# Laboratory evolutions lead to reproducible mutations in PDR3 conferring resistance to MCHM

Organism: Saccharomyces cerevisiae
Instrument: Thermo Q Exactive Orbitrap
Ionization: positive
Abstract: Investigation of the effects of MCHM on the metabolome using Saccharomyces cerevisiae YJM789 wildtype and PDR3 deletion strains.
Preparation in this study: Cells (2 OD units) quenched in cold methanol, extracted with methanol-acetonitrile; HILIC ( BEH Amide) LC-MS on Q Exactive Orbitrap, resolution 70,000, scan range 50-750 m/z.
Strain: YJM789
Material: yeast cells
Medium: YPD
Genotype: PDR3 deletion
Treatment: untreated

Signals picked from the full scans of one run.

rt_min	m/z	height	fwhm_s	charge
0.08	61.041	2.1e7	5	-
0.09	83.061	2.8e7	5	-
0.14	61.040	2.2e7	3	-
0.18	240.181	2.9e8	2	1
0.18	284.207	7.5e7	2	1
0.18	268.212	7.3e7	2	1
0.18	245.136	6.4e7	2	-
0.18	61.040	3.0e7	6	-
0.18	223.154	2.5e7	2	-
0.18	312.238	2.0e7	2	-
0.18	261.110	4.6e6	2	-
0.18	103.076	2.3e6	2	-
0.18	421.318	2.2e6	2	-
0.20	105.043	6.5e6	5	-
0.20	432.238	4.9e6	2	1
0.20	460.270	4.6e6	3	1
0.20	254.196	3.9e6	3	-
0.21	83.061	4.7e7	5	-
0.21	209.139	6.1e6	2	-
0.21	138.055	5.9e6	2	-
0.21	180.102	5.1e6	3	-
0.21	263.103	2.9e6	2	-
0.21	195.113	2.7e6	2	-
0.21	181.097	2.6e6	2	-
0.21	132.102	2.6e6	4	-
0.21	132.066	2.3e6	3	-
0.21	165.113	2.3e6	2	-
0.22	60.045	1.3e7	4	1
0.22	74.097	1.2e7	4	-
0.22	243.134	6.7e6	4	-
0.22	111.520	5.7e6	4	-
0.22	239.149	5.1e6	5	1
0.22	256.176	4.6e6	5	-
0.22	110.021	4.0e6	4	-
0.22	118.087	4.0e6	9	-
0.22	300.202	3.8e6	5	-
0.22	131.534	3.6e6	4	-
0.22	86.061	3.5e6	4	-
0.22	195.123	3.3e6	5	1
0.22	344.228	2.8e6	5	-
